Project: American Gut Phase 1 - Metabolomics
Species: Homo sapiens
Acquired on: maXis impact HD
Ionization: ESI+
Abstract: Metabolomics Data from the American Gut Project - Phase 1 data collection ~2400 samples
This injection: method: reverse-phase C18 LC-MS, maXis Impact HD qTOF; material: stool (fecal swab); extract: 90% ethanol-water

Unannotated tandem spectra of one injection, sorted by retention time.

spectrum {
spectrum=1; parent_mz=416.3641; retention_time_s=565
# mz,Rel. Int.
111.0431,3
119.0826,3
123.0791,5
127.1431,3
149.0947,3
150.0681,5
151.0750,70
152.0818,25
154.0862,3
163.0983,3
177.0921,16
183.1699,4
187.1116,3
191.1035,8
192.1096,4
205.1203,19
270.2178,3
416.3649,100
}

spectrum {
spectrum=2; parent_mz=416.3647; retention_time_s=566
# mz,Rel. Int.
81.0722,6
113.1344,3
119.0856,7
123.0813,4
123.1194,3
137.0571,3
149.0941,8
150.0682,8
151.0740,77
152.0822,12
165.0926,3
177.0922,13
179.1808,3
191.1049,11
205.1218,8
206.1223,3
414.7852,3
416.3639,100
}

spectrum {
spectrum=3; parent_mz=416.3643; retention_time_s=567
# mz,Rel. Int.
83.0852,3
87.9406,4
107.0435,3
123.0745,5
133.0872,3
139.1453,3
150.0667,10
150.1001,3
151.0431,3
151.0750,50
152.0786,13
164.0833,5
177.0915,7
191.1054,9
205.1250,4
206.1216,7
414.3255,3
416.3666,100
}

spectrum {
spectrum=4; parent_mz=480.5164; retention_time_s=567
# mz,Rel. Int.
83.0890,9
87.0429,10
89.0587,9
98.9826,21
126.9414,10
133.0879,15
145.0650,8
225.0563,11
227.2068,10
239.1550,8
248.2976,10
282.2904,8
311.1327,19
335.1783,8
359.2495,8
396.0579,8
478.8243,8
480.5142,100
}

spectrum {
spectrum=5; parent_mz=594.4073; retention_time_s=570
# mz,Rel. Int.
81.0312,6
117.0921,9
125.0942,6
137.1337,9
165.0949,12
178.0891,7
183.1820,6
227.2042,17
255.2338,22
307.9444,7
310.3085,7
311.3113,14
386.7641,6
455.2812,6
591.3720,14
591.4584,6
592.4277,10
594.4067,100
}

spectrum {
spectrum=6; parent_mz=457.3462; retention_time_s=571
# mz,Rel. Int.
85.0280,8
121.0093,4
125.0941,7
188.0366,6
195.1394,4
201.1020,6
229.2105,7
251.1459,4
263.2333,5
321.2483,3
412.2790,5
413.2850,3
413.3965,4
441.3243,3
454.3755,8
455.3354,4
457.3444,100
}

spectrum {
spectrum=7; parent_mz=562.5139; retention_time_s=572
# mz,Rel. Int.
165.0896,23
252.2679,21
264.2705,100
265.2721,22
282.2811,14
283.2821,15
310.3136,19
327.3369,8
429.3683,7
526.5049,12
544.5103,73
545.4547,9
545.5153,20
546.5120,8
559.3882,31
560.3443,7
560.3877,10
560.4846,6
}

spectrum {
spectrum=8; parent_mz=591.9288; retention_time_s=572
# mz,Rel. Int.
87.0421,27
97.0896,27
161.1160,29
165.0892,100
218.9831,34
227.2048,77
228.2041,51
230.2632,30
255.2307,80
283.2636,93
284.2580,43
308.3024,34
327.3300,31
520.9620,36
537.0890,31
588.3996,69
589.3925,61
589.4758,31
}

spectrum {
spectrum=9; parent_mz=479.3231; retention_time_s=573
# mz,Rel. Int.
80.9738,5
85.0269,6
87.0415,9
89.0578,6
98.9838,100
100.9929,5
116.9979,7
124.9427,5
127.0443,5
191.8356,5
228.2322,8
267.1719,18
282.2840,5
420.3167,6
435.3572,9
436.3617,6
476.4479,6
479.3248,57
}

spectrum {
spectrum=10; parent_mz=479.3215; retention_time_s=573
# mz,Rel. Int.
85.1035,5
98.9843,100
114.1344,4
116.9948,5
117.0899,5
124.9365,5
133.0806,5
242.2150,7
267.1714,20
307.1616,5
311.1462,6
434.2955,4
435.3682,12
436.3716,11
437.3659,6
438.3655,4
477.4121,7
479.3225,51
}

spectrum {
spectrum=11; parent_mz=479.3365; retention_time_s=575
# mz,Rel. Int.
85.0257,4
87.0437,5
98.9847,100
116.9900,8
165.0886,5
177.1123,5
211.8799,6
226.2174,6
227.1995,6
232.1353,4
267.1697,25
308.1966,4
407.7737,4
432.3627,5
435.3534,14
476.4476,4
477.0846,5
477.4061,4
}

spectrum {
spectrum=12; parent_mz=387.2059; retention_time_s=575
# mz,Rel. Int.
111.0802,12
157.0289,14
167.1456,22
174.1380,15
175.1498,16
197.2307,18
341.1937,69
356.0784,17
385.2571,100
385.3391,18
}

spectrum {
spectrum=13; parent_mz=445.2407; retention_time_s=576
# mz,Rel. Int.
139.0752,5
147.1193,6
165.0935,13
179.0934,6
204.1125,6
205.1916,6
255.9383,8
299.1494,7
307.3033,11
342.3149,5
347.2531,6
348.2557,6
399.2415,13
427.3427,12
442.3403,6
443.2924,16
443.3281,27
445.2422,100
}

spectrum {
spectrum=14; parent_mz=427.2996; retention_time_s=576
# mz,Rel. Int.
81.0687,5
149.0921,4
152.1149,4
163.1105,7
165.0910,100
166.0958,6
169.1020,4
175.1097,5
177.0932,6
189.0978,5
190.1040,4
191.1041,13
193.1322,5
205.1233,9
275.2012,8
283.1092,4
425.3187,4
427.3027,31
}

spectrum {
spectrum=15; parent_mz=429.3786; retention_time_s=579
# mz,Rel. Int.
151.0740,4
163.1117,6
165.0908,35
166.0944,5
173.1310,3
177.0883,6
177.1265,5
187.1441,3
191.1059,7
201.1307,3
205.1221,9
233.1507,4
247.1665,4
325.3369,3
385.3183,3
427.2990,24
427.3946,3
429.3744,100
}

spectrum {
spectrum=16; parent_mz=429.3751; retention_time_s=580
# mz,Rel. Int.
81.0701,3
137.0943,5
149.0972,4
163.0816,3
163.1106,11
164.0785,5
165.0905,45
177.0876,4
187.1102,3
189.1306,4
192.1121,3
203.1494,4
205.1200,8
207.0989,3
219.1399,4
233.1502,4
427.3025,14
429.3721,100
}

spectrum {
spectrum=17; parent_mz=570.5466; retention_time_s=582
# mz,Rel. Int.
111.1224,5
143.1299,5
177.1195,5
254.2842,7
266.2867,16
267.2916,8
268.2657,9
284.2975,31
285.2966,12
302.3042,17
534.5378,5
535.5299,7
536.5222,5
552.5380,60
553.5313,23
567.4600,14
568.4543,8
570.5489,100
}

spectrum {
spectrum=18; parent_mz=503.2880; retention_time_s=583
# mz,Rel. Int.
117.0925,8
155.1056,6
291.2275,5
341.1808,9
343.3124,10
373.3156,7
415.2107,6
456.8478,7
457.2325,7
458.2769,7
460.3027,7
477.2373,5
488.3884,5
501.2426,7
501.3424,15
501.3785,7
501.5084,5
503.2835,100
}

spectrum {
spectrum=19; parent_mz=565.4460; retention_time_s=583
# mz,Rel. Int.
97.0657,9
129.8940,9
130.1577,8
132.0994,10
151.0809,10
166.0931,11
203.1805,8
261.2109,9
281.2977,15
282.2844,11
299.3227,9
310.3071,20
312.2834,10
516.3341,10
545.5013,9
562.3348,14
563.3757,19
565.4478,100
}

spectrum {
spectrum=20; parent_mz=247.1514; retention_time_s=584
# mz,Rel. Int.
124.0859,100
125.0934,11
148.0880,8
189.1107,4
189.1392,7
}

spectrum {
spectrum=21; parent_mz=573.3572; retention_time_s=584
# mz,Rel. Int.
143.9778,10
227.2012,10
266.2886,30
267.2853,9
284.2929,26
322.9276,11
437.2008,9
493.4714,11
516.4368,10
534.5366,9
535.5231,11
552.5457,26
570.5432,100
571.3968,20
571.4342,22
571.4680,14
571.5499,29
573.3579,27
}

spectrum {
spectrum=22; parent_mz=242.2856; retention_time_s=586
# mz,Rel. Int.
233.9075,3
242.2838,100
}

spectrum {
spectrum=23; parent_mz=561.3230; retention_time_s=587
# mz,Rel. Int.
98.9628,5
109.1012,5
124.0821,9
125.0954,5
165.0898,29
166.0922,5
171.1438,6
234.1784,4
255.2299,7
282.2813,5
309.2781,8
312.2931,4
360.2363,6
411.2892,5
436.1081,6
559.3846,91
559.5204,10
561.3211,100
}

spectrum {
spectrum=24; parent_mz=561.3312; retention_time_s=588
# mz,Rel. Int.
87.0461,4
124.0876,11
125.0850,7
130.0635,4
165.0868,12
255.2287,4
267.1698,4
270.1079,6
282.2824,6
286.1877,4
310.3081,7
494.0125,6
515.2729,4
515.3164,8
559.1073,4
559.3816,72
559.5204,10
561.3250,100
}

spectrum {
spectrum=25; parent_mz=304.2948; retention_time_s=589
# mz,Rel. Int.
80.0497,100
107.8988,52
127.8306,39
187.1118,31
212.9313,43
302.2177,31
}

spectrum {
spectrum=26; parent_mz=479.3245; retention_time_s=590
# mz,Rel. Int.
98.9837,40
124.9382,2
149.1346,2
205.0611,4
215.1434,4
235.1248,3
267.1735,11
268.1716,4
268.1950,6
311.1325,5
312.2957,3
419.3187,3
436.3481,5
463.3972,3
476.8972,3
477.4170,4
479.3235,100
}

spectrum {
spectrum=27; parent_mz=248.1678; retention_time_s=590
# mz,Rel. Int.
80.9454,4
124.0860,100
125.0899,5
164.9409,4
165.1135,15
248.1641,6
}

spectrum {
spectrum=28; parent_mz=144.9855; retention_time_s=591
# mz,Rel. Int.
121.9409,5
121.9647,100
122.0173,5
131.9612,47
132.9666,11
144.9819,42
}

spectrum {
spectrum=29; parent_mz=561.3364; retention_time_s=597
# mz,Rel. Int.
158.1168,5
178.0856,4
202.8994,5
250.2576,6
264.2682,100
265.2731,15
282.2837,17
292.1573,4
311.2866,5
364.0392,6
515.3102,4
516.3231,4
528.5045,8
546.5240,60
558.4579,18
559.3821,61
559.4640,5
559.5189,12
}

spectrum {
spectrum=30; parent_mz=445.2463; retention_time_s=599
# mz,Rel. Int.
121.0990,28
136.1173,13
149.0450,16
165.0802,19
191.0657,12
193.0777,19
207.1437,15
213.1269,15
247.0630,27
276.1617,14
331.2646,12
399.2368,100
427.3621,35
430.2883,18
442.3204,23
442.3634,23
443.2929,81
443.3301,91
}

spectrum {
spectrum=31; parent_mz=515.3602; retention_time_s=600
# mz,Rel. Int.
240.1046,5
283.2521,14
411.2629,7
412.2610,4
428.2724,5
458.3398,6
466.3931,6
513.3303,9
513.3748,8
513.4260,5
513.5271,5
515.3583,100
}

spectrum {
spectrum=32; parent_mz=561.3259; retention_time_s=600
# mz,Rel. Int.
165.0913,18
175.1544,6
252.2647,7
262.2542,11
264.2698,60
265.1311,7
265.2729,12
282.2790,7
400.2671,9
495.2967,8
515.3290,7
516.3089,8
546.4729,12
546.5301,19
558.4474,27
559.3812,84
559.5157,22
561.3281,100
}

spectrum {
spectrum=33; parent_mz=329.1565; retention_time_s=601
# mz,Rel. Int.
90.9766,5
327.0657,11
327.2462,8
327.3763,18
329.1570,100
}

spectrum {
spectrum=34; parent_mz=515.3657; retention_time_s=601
# mz,Rel. Int.
81.0302,22
97.1021,28
133.0844,22
165.0918,26
195.0990,19
246.2346,22
270.3059,26
374.2535,25
471.2909,21
473.2754,21
479.3216,43
484.7982,22
489.2569,33
509.7857,21
512.4644,20
512.5137,100
513.3846,34
513.5042,34
}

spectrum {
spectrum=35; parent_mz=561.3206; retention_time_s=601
# mz,Rel. Int.
97.1035,5
165.0906,10
252.2691,5
264.2686,26
265.2647,7
282.2780,14
283.2904,4
429.3746,9
514.3821,4
515.3246,9
521.9532,5
528.5095,7
546.5244,22
558.4504,26
559.3844,76
559.4562,17
559.5153,10
561.3231,100
}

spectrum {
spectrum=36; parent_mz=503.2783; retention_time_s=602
# mz,Rel. Int.
99.0790,4
102.9133,4
247.1703,4
255.2304,4
264.2658,5
280.3045,4
303.8952,4
337.0390,6
397.1805,3
399.2406,5
415.2374,5
437.2309,3
457.2820,17
459.3515,3
500.4629,4
501.2818,5
501.3286,3
503.2831,100
}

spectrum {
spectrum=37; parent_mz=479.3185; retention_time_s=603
# mz,Rel. Int.
98.9842,11
124.9373,9
133.0976,4
165.0915,3
211.1527,6
239.0502,2
283.2689,2
285.2610,3
287.2088,3
311.1359,4
312.1331,3
327.1434,3
361.2325,3
364.9707,2
432.3517,3
477.3627,2
477.4109,5
479.3218,100
}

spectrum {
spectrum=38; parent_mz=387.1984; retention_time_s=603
# mz,Rel. Int.
132.9872,8
248.8809,6
283.1451,10
302.3067,8
341.1938,25
385.1917,7
385.2561,28
385.2926,9
385.4439,5
387.1990,100
}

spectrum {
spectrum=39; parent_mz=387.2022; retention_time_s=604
# mz,Rel. Int.
80.9473,5
87.0434,5
201.0117,6
295.1897,3
341.1793,4
371.2210,6
385.2758,11
387.2009,100
}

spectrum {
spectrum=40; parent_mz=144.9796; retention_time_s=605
# mz,Rel. Int.
121.9660,100
123.9641,5
124.0134,2
131.9616,42
144.9828,33
}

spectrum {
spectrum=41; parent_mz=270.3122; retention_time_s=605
# mz,Rel. Int.
85.1023,59
149.0936,100
203.0640,71
207.0988,71
}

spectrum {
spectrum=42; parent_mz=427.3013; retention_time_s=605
# mz,Rel. Int.
99.0809,8
159.1112,6
165.0963,14
167.0706,9
177.0963,15
201.1278,6
205.1211,6
246.1386,7
247.1661,5
317.2560,6
387.2193,7
387.3235,8
424.3901,5
424.4508,8
424.7847,8
425.2859,11
425.4407,6
427.3062,100
}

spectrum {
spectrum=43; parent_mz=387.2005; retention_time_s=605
# mz,Rel. Int.
121.0997,4
213.9301,4
299.1443,5
324.9788,6
339.6888,3
339.7676,4
342.1824,5
345.9744,4
385.2560,23
387.2039,100
}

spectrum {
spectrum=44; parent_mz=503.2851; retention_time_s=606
# mz,Rel. Int.
117.0892,4
261.1778,4
263.8027,3
285.8127,5
379.0866,6
400.2502,4
411.2698,3
437.1657,5
437.2114,3
457.2627,4
458.2774,3
486.3612,3
486.4149,3
500.3540,3
500.5270,3
501.3274,4
501.3662,7
503.2848,100
}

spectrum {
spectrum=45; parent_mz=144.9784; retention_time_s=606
# mz,Rel. Int.
117.9778,2
120.9655,3
121.9658,100
131.9610,43
132.9580,3
133.9636,3
144.9817,26
}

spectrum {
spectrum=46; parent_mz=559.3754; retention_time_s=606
# mz,Rel. Int.
81.0297,6
87.0427,16
165.0902,40
166.0947,5
193.0115,6
205.1255,5
246.1458,5
280.1623,5
311.2883,6
333.2809,5
429.3799,14
443.3739,5
445.8930,6
515.3238,16
557.3206,7
557.4272,7
557.6346,5
559.3824,100
}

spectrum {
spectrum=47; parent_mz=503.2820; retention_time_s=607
# mz,Rel. Int.
136.1195,4
194.9999,6
341.1956,5
359.1035,4
382.3034,3
386.2800,5
389.3506,7
415.2918,3
457.2709,6
458.2765,4
459.2912,3
500.3362,4
500.3634,5
501.3001,8
501.3344,5
503.2816,100
}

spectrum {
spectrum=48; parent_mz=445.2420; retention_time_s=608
# mz,Rel. Int.
82.9461,3
165.0891,4
202.1007,6
245.2095,4
299.1578,4
341.1914,3
399.2335,8
403.9942,5
442.3057,4
442.7306,6
443.2916,24
443.3310,14
443.3830,8
445.2433,100
}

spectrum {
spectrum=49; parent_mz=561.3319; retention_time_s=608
# mz,Rel. Int.
149.0993,6
165.0900,13
173.1288,6
204.1027,5
259.2391,6
281.3007,5
311.2898,5
392.8807,5
429.1162,7
435.3593,5
449.3549,5
515.3528,6
558.3698,8
558.4540,22
559.2893,6
559.3778,100
559.4490,18
559.5258,18
}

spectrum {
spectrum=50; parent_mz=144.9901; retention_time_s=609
# mz,Rel. Int.
114.9554,4
121.9656,100
122.9671,3
131.9613,44
133.9578,5
}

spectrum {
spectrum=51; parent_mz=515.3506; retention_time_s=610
# mz,Rel. Int.
159.1162,9
177.1333,4
210.1242,5
255.2364,4
281.0516,5
283.2521,4
349.1438,4
457.2913,5
470.3237,6
508.6145,4
512.3301,5
512.3751,7
512.4939,7
513.2086,6
513.2964,4
513.3366,11
513.4177,5
515.3561,100
}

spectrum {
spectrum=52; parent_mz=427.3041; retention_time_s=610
# mz,Rel. Int.
137.0547,4
147.0495,6
165.0873,5
206.1274,5
210.1164,10
215.1311,4
258.8764,6
359.0996,5
380.2432,6
389.7642,7
424.2788,5
427.3024,100
}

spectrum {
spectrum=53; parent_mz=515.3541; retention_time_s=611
# mz,Rel. Int.
133.0887,7
146.1195,4
168.9820,7
257.2642,5
283.2622,4
309.1306,5
393.2183,4
469.3175,4
470.3295,8
473.2555,4
473.2841,4
512.2263,6
512.3765,5
512.5258,9
513.1302,6
513.3499,4
513.5105,5
515.3575,100
}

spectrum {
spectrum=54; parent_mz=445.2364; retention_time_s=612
# mz,Rel. Int.
117.9323,6
160.9805,5
183.0576,5
216.9978,4
287.1525,5
341.1879,3
399.2253,10
442.2500,5
442.3785,4
443.3323,21
445.2428,100
}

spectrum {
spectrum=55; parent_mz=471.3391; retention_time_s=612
# mz,Rel. Int.
115.0763,35
128.0771,61
135.0055,57
172.1145,52
217.1940,72
468.2460,61
469.3187,100
469.3789,74
}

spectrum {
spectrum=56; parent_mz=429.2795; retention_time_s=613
# mz,Rel. Int.
137.1319,9
149.0951,16
150.0536,9
165.0916,9
172.0920,6
181.0849,8
206.0955,8
219.1319,12
229.2404,7
258.2801,7
407.7950,13
411.2166,7
426.8123,5
427.2076,8
427.2509,6
427.3049,100
}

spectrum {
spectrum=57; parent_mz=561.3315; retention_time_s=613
# mz,Rel. Int.
87.0445,6
124.0869,14
165.0902,41
178.0858,5
233.1879,8
386.8766,5
411.2582,5
429.3719,5
446.4683,8
458.2841,5
505.3172,5
515.3208,16
558.3992,5
558.4466,21
559.3818,100
559.4527,7
559.5142,23
561.3302,95
}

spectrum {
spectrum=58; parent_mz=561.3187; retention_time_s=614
# mz,Rel. Int.
137.0726,3
149.0988,3
165.0914,18
183.0721,6
258.2392,5
285.1341,3
310.3138,5
325.1603,4
429.3674,6
457.2781,9
495.3213,5
515.3225,9
516.3069,4
536.8581,5
558.4495,18
559.3826,90
559.5267,12
561.3245,100
}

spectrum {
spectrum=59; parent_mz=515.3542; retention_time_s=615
# mz,Rel. Int.
242.2855,3
256.2711,4
379.2201,3
400.2190,5
442.4030,3
470.2097,4
472.8345,5
480.8648,7
503.1016,4
507.9325,3
512.2535,3
513.2358,4
513.3367,10
515.3551,100
}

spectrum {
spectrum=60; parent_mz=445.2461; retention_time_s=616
# mz,Rel. Int.
81.0669,6
85.0836,5
139.0752,7
166.0979,4
173.1919,8
189.1304,6
257.1331,7
300.0225,7
308.3108,6
359.2108,5
390.2092,7
404.9612,5
426.0050,6
437.3527,5
442.9712,5
443.2969,17
443.3312,15
445.2396,100
}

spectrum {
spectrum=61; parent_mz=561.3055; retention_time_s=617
# mz,Rel. Int.
99.1166,8
133.0830,5
140.1539,7
147.1161,5
165.0888,8
207.1158,7
283.2552,5
301.2111,5
329.0988,7
515.3176,10
516.3217,6
558.3163,9
558.4501,6
559.2433,6
559.2902,6
559.3801,100
559.4648,11
559.5167,16
}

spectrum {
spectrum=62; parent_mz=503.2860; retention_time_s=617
# mz,Rel. Int.
175.1290,5
205.1855,5
346.9471,5
411.2357,6
415.2370,5
433.7076,4
457.2754,13
488.3695,4
499.5958,4
500.3658,4
501.2557,5
501.3320,7
501.3714,4
503.2831,100
}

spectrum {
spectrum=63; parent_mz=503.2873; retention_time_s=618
# mz,Rel. Int.
87.0465,7
117.0904,5
166.0950,7
274.2227,5
391.1700,8
457.2851,6
458.2889,5
480.8297,6
501.3119,7
501.3676,11
501.4394,6
503.2831,100
}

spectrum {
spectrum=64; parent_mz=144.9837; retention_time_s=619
# mz,Rel. Int.
121.9667,100
131.9614,29
144.9814,25
}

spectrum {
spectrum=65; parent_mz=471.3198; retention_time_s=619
# mz,Rel. Int.
299.2700,65
313.6582,95
322.9940,78
424.3261,53
428.2787,100
432.3605,65
467.2069,60
468.2553,70
}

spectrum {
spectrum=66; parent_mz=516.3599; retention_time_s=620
# mz,Rel. Int.
165.0843,10
199.0600,17
291.1575,14
411.2577,11
412.2820,11
431.1936,12
469.3218,9
493.2634,9
507.3778,9
513.2325,9
514.3335,11
516.3565,100
}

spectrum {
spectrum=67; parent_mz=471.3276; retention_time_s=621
# mz,Rel. Int.
87.0407,8
206.9957,8
283.1541,6
287.1407,6
353.1596,7
408.2423,5
425.3397,5
455.3125,6
467.5375,10
468.5522,5
469.2715,7
469.3640,12
469.3964,11
471.3309,100
}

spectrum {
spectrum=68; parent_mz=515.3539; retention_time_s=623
# mz,Rel. Int.
213.1162,6
226.9628,5
257.2801,6
274.2841,4
415.1288,4
447.9151,7
469.3008,5
512.3602,3
512.5111,3
513.4045,4
513.5022,3
515.3550,100
}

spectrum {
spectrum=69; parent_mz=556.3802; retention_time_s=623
# mz,Rel. Int.
79.0558,43
87.0421,41
133.0946,41
151.0953,35
155.0668,33
162.0695,42
165.0911,51
223.0655,39
354.8819,49
358.1671,41
377.2509,46
418.9877,42
465.2502,34
487.2842,42
553.8482,78
554.3508,44
554.4331,71
556.3802,100
}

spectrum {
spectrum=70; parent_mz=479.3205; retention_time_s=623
# mz,Rel. Int.
124.9361,4
311.1308,11
311.2900,4
328.1491,6
408.9922,5
476.2794,4
477.3160,4
479.3243,100
}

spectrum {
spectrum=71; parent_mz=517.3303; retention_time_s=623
# mz,Rel. Int.
101.0711,14
117.0889,6
165.0879,8
369.2283,6
427.2672,4
457.3516,8
461.8014,5
469.3064,4
470.3155,8
479.3309,21
514.4170,7
515.2432,4
515.3523,100
}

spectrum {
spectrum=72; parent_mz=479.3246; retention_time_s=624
# mz,Rel. Int.
98.9850,21
124.9352,7
134.0910,5
178.0983,3
179.0866,3
228.2784,6
265.8064,5
311.1477,5
433.2339,4
458.9879,5
465.3727,3
477.2903,5
477.4038,4
479.3221,100
}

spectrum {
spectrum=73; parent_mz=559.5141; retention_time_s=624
# mz,Rel. Int.
87.0432,14
95.0838,10
121.9713,19
163.1249,10
165.0928,44
172.0955,13
252.1345,14
340.7782,14
356.1876,10
429.3636,15
430.3753,9
503.2777,9
515.3223,33
536.8335,11
552.2979,11
556.5629,10
557.3855,15
559.5203,100
}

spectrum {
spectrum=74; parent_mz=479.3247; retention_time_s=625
# mz,Rel. Int.
87.0461,12
98.9849,11
107.9686,5
133.0865,5
144.9598,8
173.0605,4
266.1039,4
281.2460,6
302.8218,6
311.1381,12
311.2993,5
355.2794,6
428.4727,4
460.2835,5
477.2876,6
479.3196,100
}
